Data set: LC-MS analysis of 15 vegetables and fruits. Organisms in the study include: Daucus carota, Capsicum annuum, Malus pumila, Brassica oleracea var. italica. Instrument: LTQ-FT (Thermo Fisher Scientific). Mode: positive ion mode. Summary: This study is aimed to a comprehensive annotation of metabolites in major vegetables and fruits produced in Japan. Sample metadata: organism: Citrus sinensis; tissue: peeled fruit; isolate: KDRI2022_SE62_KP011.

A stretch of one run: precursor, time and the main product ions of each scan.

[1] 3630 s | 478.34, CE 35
188.10/3
206.09/5
224.10/13
225.13/2
280.29/5
281.33/4
298.36/5
299.29/5
316.23/97
317.25/100
340.36/2
341.24/3
358.27/6
359.34/9
425.48/3
442.30/8
443.40/9
460.37/12
461.34/17

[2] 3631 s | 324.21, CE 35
212.12/3
268.16/100

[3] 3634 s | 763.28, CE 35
256.37/26
256.99/31
287.13/11
377.51/16
393.22/33
394.20/12
405.56/20
409.22/19
425.23/13
436.42/19
461.30/19
494.24/12
499.56/18
502.38/12
511.87/23
515.27/20
516.12/11
523.20/15
541.32/12
558.40/17
562.59/12
579.70/19
594.58/14
640.22/17
652.92/43
659.10/11
662.61/13
665.46/17
666.09/34
668.61/46
684.44/40
701.33/12
717.87/18
720.42/20
745.35/83
746.39/100

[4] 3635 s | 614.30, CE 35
204.38/10
226.80/28
253.24/13
299.33/44
309.20/43
322.99/16
325.41/10
326.14/17
331.42/16
358.20/34
397.92/20
405.83/37
407.52/12
411.33/11
416.33/14
439.24/13
442.36/36
449.91/31
457.03/21
469.21/15
481.23/14
492.54/16
516.58/10
517.91/16
528.45/16
533.06/19
541.18/15
554.19/23
556.14/35
570.60/48
571.39/23
578.40/31
592.45/31
596.00/100
596.67/51
614.61/13

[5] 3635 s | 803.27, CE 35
495.27/5
555.31/100
699.49/3
743.39/7
759.35/30
785.00/3

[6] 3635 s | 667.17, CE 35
254.95/39
309.30/21
315.20/18
330.09/62
353.16/20
379.48/29
403.61/20
405.62/28
407.43/24
420.24/18
421.27/23
435.03/40
450.44/21
473.15/34
491.38/41
516.45/28
525.35/39
548.35/28
567.04/20
579.49/24
585.31/71
594.51/18
605.49/59
606.47/37
610.30/44
617.51/22
622.26/59
623.18/100
624.29/34
625.50/35
632.32/31
635.29/20
649.54/44
650.45/47
652.89/32
661.47/48

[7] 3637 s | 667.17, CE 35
198.21/18
209.05/14
219.21/12
247.13/11
308.23/18
312.09/37
353.05/16
370.34/21
375.23/18
387.12/12
393.07/14
407.49/15
419.35/18
477.45/15
491.13/51
498.74/20
505.55/18
506.85/44
521.24/17
543.16/14
545.09/48
546.29/16
563.17/11
581.77/13
592.68/10
594.22/35
607.30/10
612.04/11
620.29/26
621.54/27
622.92/56
624.82/34
639.33/16
648.22/14
649.19/100
657.57/14

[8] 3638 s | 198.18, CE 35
66.74/22
68.86/63
69.90/17
70.85/15
71.88/24
78.90/31
80.92/52
82.35/13
82.96/100
84.85/14
86.00/19
90.87/8
92.94/45
94.94/58
95.92/10
96.97/100
99.99/33
106.94/61
108.94/14
110.22/14
111.03/49
113.98/41
120.92/63
123.03/9
124.09/12
125.00/15
128.02/29
138.10/11
138.96/10
151.81/13
154.04/11
156.18/24
156.99/8
163.05/16
170.13/15
180.04/55

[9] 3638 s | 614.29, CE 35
211.96/58
216.24/29
221.04/25
225.22/52
266.09/24
284.29/38
286.14/49
312.40/69
347.17/39
372.40/41
376.01/28
386.20/42
404.38/43
423.63/36
445.50/38
446.91/72
468.32/43
470.23/37
480.47/44
513.26/34
527.72/52
552.78/24
553.42/51
554.12/23
555.32/59
565.07/37
566.94/37
568.49/68
571.30/52
582.53/52
586.39/29
591.32/72
595.72/34
596.53/48
597.19/100
604.93/54

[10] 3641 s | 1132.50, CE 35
447.30/5
543.89/4
562.26/43
571.19/7
601.38/3
619.24/2
690.49/7
700.31/5
718.38/13
746.35/5
748.32/8
787.27/11
813.41/3
815.37/16
827.05/4
833.32/79
861.38/8
886.13/4
904.39/3
918.11/3
928.34/14
946.40/16
973.31/6
983.37/8
984.93/3
989.47/4
999.43/6
1001.24/21
1017.31/21
1019.51/15
1086.40/8
1087.71/5
1088.61/16
1096.43/15
1104.54/20
1114.52/100

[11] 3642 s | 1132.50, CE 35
562.32/44
563.37/15
686.37/7
718.28/16
719.38/9
746.40/6
748.32/10
749.49/6
787.28/21
788.29/7
815.26/23
816.39/9
827.23/7
833.33/85
834.36/34
861.35/10
872.26/7
904.43/9
928.36/11
929.38/8
946.47/13
983.35/11
1000.65/6
1001.39/38
1002.42/16
1017.41/25
1018.41/7
1087.56/7
1088.50/17
1089.51/10
1096.47/19
1097.57/8
1104.49/30
1105.56/13
1114.43/100
1115.43/68

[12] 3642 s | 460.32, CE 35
262.32/52
264.35/4
280.32/43
298.24/8
412.40/2
424.48/8
442.29/100

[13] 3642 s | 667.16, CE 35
277.99/16
322.87/14
325.24/31
342.98/16
345.36/17
353.26/16
361.03/66
396.26/14
400.30/19
401.28/29
418.30/19
419.19/48
426.41/23
449.25/38
453.03/55
462.40/27
473.27/15
488.96/21
491.34/18
537.33/24
549.14/33
555.34/29
562.50/42
581.17/32
598.49/20
607.28/25
609.70/28
621.66/36
623.59/24
631.42/16
637.35/23
638.17/33
643.71/18
646.69/27
649.15/100
667.47/16

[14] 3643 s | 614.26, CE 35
181.01/14
220.94/14
265.08/12
283.15/12
306.12/13
333.17/15
353.19/14
376.84/18
419.11/13
421.81/16
455.62/20
503.25/13
505.83/16
508.44/12
511.21/30
512.71/22
523.60/14
528.15/16
539.04/14
549.19/48
556.44/22
563.45/21
569.00/21
570.74/25
575.41/27
578.16/21
580.45/11
582.57/20
591.64/12
593.40/17
595.73/100
596.39/95
597.45/18
605.14/16
606.25/18
607.54/11

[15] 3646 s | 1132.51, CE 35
562.36/34
571.17/6
573.18/5
601.20/7
686.31/4
700.36/5
718.41/13
730.31/4
746.39/10
748.34/11
769.38/4
787.30/13
815.27/22
827.44/5
833.42/99
861.44/12
872.33/4
886.40/8
904.60/6
918.31/3
928.30/12
946.29/14
973.40/6
983.27/9
989.54/4
1001.34/30
1017.49/26
1019.32/10
1033.42/3
1086.44/4
1087.46/3
1088.60/23
1096.43/18
1104.39/32
1114.40/100
1115.03/4

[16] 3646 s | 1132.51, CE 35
562.26/42
563.37/15
571.16/7
601.20/8
668.25/7
686.25/6
700.22/7
718.32/22
719.40/10
746.35/6
748.30/13
787.24/16
788.31/6
815.16/24
816.27/6
833.34/94
834.38/39
861.43/9
872.35/6
928.17/13
946.32/10
983.29/14
1001.34/23
1002.39/13
1017.51/19
1018.43/10
1019.43/9
1087.48/7
1088.47/20
1089.57/13
1096.37/18
1097.47/7
1104.43/28
1105.52/12
1114.43/100
1115.44/60

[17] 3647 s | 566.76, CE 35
201.11/9
228.96/9
260.95/8
313.48/3
345.25/4
370.21/7
387.17/5
396.98/3
413.30/3
415.13/31
431.30/5
433.21/3
434.06/3
438.71/5
445.99/3
447.37/6
452.81/6
459.61/8
475.03/3
495.22/3
500.08/10
504.14/3
509.38/3
510.33/4
517.23/7
524.48/3
535.03/7
543.93/47
547.99/6
548.70/17
549.48/9
552.74/100
553.65/4
555.53/6
557.70/21
558.83/5

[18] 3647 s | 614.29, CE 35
207.03/9
217.26/10
222.10/8
244.20/13
271.22/9
281.17/7
337.16/10
345.26/11
349.37/15
350.90/11
353.11/13
357.30/14
397.01/9
411.78/9
415.12/10
434.05/5
455.03/7
456.14/23
467.99/17
500.44/12
503.23/18
525.50/12
527.70/7
555.74/8
556.64/19
561.88/30
570.67/34
572.81/10
577.89/24
587.52/5
591.10/64
595.38/26
596.16/31
597.74/50
605.04/100
605.91/24

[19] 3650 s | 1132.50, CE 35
447.21/6
562.34/42
571.35/5
601.33/7
619.04/3
668.17/3
686.38/3
700.25/7
702.47/4
718.36/19
746.35/6
748.28/14
787.20/15
814.87/5
815.48/16
827.35/4
831.25/3
833.43/100
861.30/7
872.48/3
886.37/4
928.47/13
946.42/9
973.45/3
983.22/8
1001.44/29
1017.49/26
1019.54/7
1033.44/3
1057.35/7
1086.38/7
1087.63/5
1088.49/14
1096.36/13
1104.48/24
1114.56/91

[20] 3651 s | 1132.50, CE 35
562.23/45
571.18/8
601.31/8
686.25/6
700.02/10
718.45/12
719.41/8
748.30/8
787.32/17
788.36/6
814.72/9
815.38/23
816.27/8
827.27/6
832.75/10
833.36/100
834.36/43
861.73/12
872.08/6
928.46/6
946.34/12
973.08/8
1001.40/26
1002.42/16
1017.44/23
1018.35/12
1019.36/10
1087.45/9
1088.57/19
1089.60/15
1096.47/16
1097.46/9
1104.45/28
1105.47/20
1114.47/76
1115.50/72

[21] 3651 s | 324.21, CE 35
212.10/3
268.14/100

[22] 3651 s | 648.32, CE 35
203.35/16
230.97/45
232.96/17
273.03/15
301.12/38
327.11/16
338.99/14
367.21/45
374.58/75
375.18/55
377.37/24
379.36/33
393.09/46
405.09/38
459.29/17
469.16/14
475.33/19
478.34/16
502.15/22
517.31/28
529.92/31
543.52/26
544.30/35
551.50/62
566.32/22
574.04/97
582.94/71
589.66/18
590.40/18
594.66/17
595.47/60
605.33/26
614.51/16
625.78/38
629.57/100
630.39/99

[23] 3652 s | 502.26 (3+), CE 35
161.18/3
189.07/9
190.98/9
203.26/12
206.44/5
223.03/4
237.15/12
271.21/8
277.23/4
286.94/7
293.33/7
304.80/73
316.83/6
323.00/12
348.88/4
351.29/8
359.13/4
366.36/4
375.34/6
386.47/5
389.26/5
410.48/15
423.26/8
428.74/12
439.55/8
442.19/3
459.24/100
461.53/4
465.50/5
466.75/68
467.47/18
478.91/4
484.37/69
485.22/22
572.97/12
583.96/13

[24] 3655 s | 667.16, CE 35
233.45/15
276.92/10
309.41/9
329.33/12
330.22/6
335.75/6
353.16/16
359.01/7
371.06/54
405.34/8
408.51/6
415.16/81
421.09/10
433.32/8
445.03/11
482.18/13
518.99/9
523.28/16
533.36/9
540.90/7
551.44/6
562.20/6
563.17/20
579.14/7
581.18/15
592.96/8
595.66/8
603.44/8
605.40/19
606.39/17
609.36/24
623.28/56
629.26/21
639.11/12
648.74/25
649.49/100

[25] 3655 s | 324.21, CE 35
212.15/3
268.14/100

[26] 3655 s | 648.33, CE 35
202.97/37
205.51/9
229.13/12
247.14/9
249.12/10
260.15/8
291.13/11
345.07/20
352.48/12
375.15/100
380.03/11
381.18/10
393.07/48
397.40/10
433.10/11
434.05/11
441.24/12
502.13/11
527.41/9
531.08/11
555.41/21
574.13/13
582.33/11
589.22/13
590.37/18
595.06/78
597.39/20
601.51/14
602.14/29
603.39/15
611.98/13
612.88/10
619.06/92
629.38/96
630.56/72
631.20/27

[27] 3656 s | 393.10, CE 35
149.04/10
149.91/5
154.92/17
167.02/5
186.95/6
194.51/3
195.11/2
216.25/5
230.89/3
239.40/2
262.23/2
264.10/5
271.23/7
279.01/9
280.02/6
291.01/33
293.07/3
298.44/2
305.23/9
306.97/3
317.87/2
322.29/4
329.06/3
331.65/3
335.11/4
343.20/7
347.18/11
349.27/6
351.23/3
356.70/4
357.48/5
361.00/5
371.87/2
374.22/20
375.07/100
384.18/4

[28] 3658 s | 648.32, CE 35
203.14/32
236.18/13
252.61/19
271.22/10
282.18/14
291.09/22
329.31/40
336.85/45
349.21/12
364.32/14
370.30/10
375.15/100
392.98/28
428.17/19
441.99/15
497.32/10
500.35/14
502.40/14
554.45/21
557.64/57
567.26/27
568.44/12
577.07/48
591.54/27
595.35/57
598.17/22
599.68/14
602.19/33
605.32/16
606.79/16
612.88/27
616.23/19
617.19/18
629.71/62
630.56/89
639.70/10

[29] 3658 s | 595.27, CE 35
191.12/2
201.03/4
203.04/6
229.32/3
231.08/5
233.19/2
237.04/3
252.95/3
283.36/2
287.14/3
293.17/3
311.17/28
329.24/15
335.17/3
371.20/3
389.37/3
397.03/5
415.19/23
433.19/27
451.04/16
457.19/4
474.96/5
491.46/3
493.20/100
501.95/3
537.19/2
559.08/12
570.03/2
576.30/3
577.24/46
586.02/10
586.80/2
594.92/3

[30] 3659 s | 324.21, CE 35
212.09/3
268.13/100

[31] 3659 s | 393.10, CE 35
123.17/4
148.98/5
149.89/8
154.92/10
158.94/3
212.96/6
217.22/3
230.17/4
233.20/2
237.12/2
239.02/3
249.07/3
259.24/4
261.19/4
269.09/2
279.63/4
280.34/2
290.64/11
291.29/7
293.14/6
305.17/5
307.28/4
308.66/4
316.07/2
321.24/2
325.28/3
332.90/5
333.53/3
335.06/10
347.10/10
349.16/9
357.03/5
361.13/3
365.22/5
375.08/100
376.01/4

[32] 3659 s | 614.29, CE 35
235.21/12
266.25/13
286.31/15
296.18/16
307.92/33
313.37/22
355.24/10
359.12/15
367.20/21
376.99/13
383.36/10
384.07/24
411.12/12
419.38/45
420.48/27
434.18/35
450.93/53
452.18/11
474.67/15
476.74/38
478.54/17
482.52/15
496.81/25
511.87/26
517.71/23
523.81/23
554.42/40
555.33/12
567.61/12
570.20/19
570.81/16
575.78/15
586.02/11
590.99/22
596.15/74
597.48/100

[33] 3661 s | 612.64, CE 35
251.25/12
323.09/13
324.99/8
330.27/8
340.25/9
383.13/11
419.42/9
432.25/32
434.51/8
437.45/11
443.96/14
446.92/12
448.16/20
450.28/43
465.51/12
483.93/13
498.09/15
507.46/7
509.78/20
521.99/21
549.35/17
552.43/7
553.37/8
557.13/17
558.31/17
567.65/20
569.38/49
570.82/20
571.46/9
576.27/24
577.00/12
583.37/26
590.48/9
594.28/100
595.73/34
602.62/20

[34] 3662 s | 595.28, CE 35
195.07/3
201.18/5
203.15/8
231.22/8
250.15/2
272.35/3
283.27/4
287.20/3
293.02/5
311.23/40
312.94/3
329.15/31
389.01/4
397.11/5
415.32/30
432.73/8
433.36/42
451.25/26
455.58/4
475.24/7
481.05/4
491.24/3
493.26/100
499.15/3
506.52/3
521.47/3
528.98/4
541.22/2
542.26/5
546.26/3
548.79/4
559.42/7
576.53/3
577.20/48
578.26/4
585.77/9

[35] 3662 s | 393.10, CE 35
149.00/14
149.79/5
154.93/13
171.03/2
180.97/3
213.09/2
239.13/3
253.15/5
273.25/2
275.05/2
279.53/5
289.24/3
290.36/4
291.15/21
300.28/2
302.69/3
303.37/3
305.27/6
315.23/3
322.18/3
325.25/2
329.24/3
335.18/6
343.12/3
347.26/3
348.57/8
349.24/2
357.06/8
361.21/3
365.05/4
375.01/100
384.72/4

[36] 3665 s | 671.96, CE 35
213.17/15
315.35/26
317.47/12
363.27/28
373.13/11
379.06/35
397.39/20
411.30/51
455.28/10
458.15/14
463.05/12
465.18/16
480.21/17
491.16/19
509.31/14
513.30/16
521.39/14
524.42/14
547.70/23
558.42/27
566.89/54
567.53/41
571.22/32
581.49/11
591.85/12
611.68/13
613.29/11
624.05/11
626.60/23
627.41/29
628.48/46
635.67/51
641.53/20
642.56/23
653.41/100
654.37/29

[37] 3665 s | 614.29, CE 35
221.21/20
246.56/13
275.98/11
283.10/9
296.05/9
331.74/10
376.23/64
381.30/55
403.70/7
408.63/18
415.65/8
419.49/20
422.40/9
424.12/28
453.73/17
458.08/21
466.16/9
471.49/7
492.97/9
499.68/12
518.62/7
519.38/23
525.45/14
526.37/8
528.29/15
551.25/13
555.89/16
568.16/34
570.04/23
578.12/22
578.80/14
579.53/25
595.91/42
596.55/100
597.39/10
611.80/38

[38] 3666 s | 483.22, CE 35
137.02/5
157.16/9
160.96/11
189.04/7
197.14/8
235.17/100
241.17/5
266.34/5
277.22/7
280.52/11
283.19/5
295.16/18
311.30/23
313.32/7
325.43/14
337.18/9
347.41/7
351.23/12
365.24/9
369.21/10
395.32/7
409.23/13
411.41/9
421.36/6
422.92/14
423.56/12
425.20/34
425.88/10
437.43/30
439.34/9
442.02/34
447.23/8
448.26/7
464.97/81
466.14/7
474.00/10

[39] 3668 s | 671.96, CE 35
237.42/9
290.41/14
312.12/16
364.84/25
399.28/9
413.08/12
419.25/18
425.26/16
427.39/16
436.50/9
453.39/11
463.07/10
471.36/16
479.11/9
482.10/8
491.24/19
509.36/25
527.27/18
541.07/44
553.08/18
556.96/15
566.74/12
609.42/10
613.59/20
625.69/12
627.20/43
628.30/38
635.38/42
640.58/17
643.38/11
648.64/14
652.19/17
653.43/100
654.19/22
662.89/25
671.82/25

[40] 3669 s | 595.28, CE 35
189.13/3
196.99/3
231.28/9
233.05/3
237.20/3
239.27/4
250.89/3
287.03/3
293.13/7
311.20/23
329.29/15
337.33/4
347.24/3
353.47/4
373.26/6
374.98/6
387.29/5
397.13/7
415.23/21
433.25/33
437.17/3
448.99/3
451.27/29
457.33/9
475.27/9
491.40/3
493.20/100
499.02/3
509.16/3
511.01/7
551.45/5
556.80/5
559.19/21
567.45/3
577.12/64
577.77/3
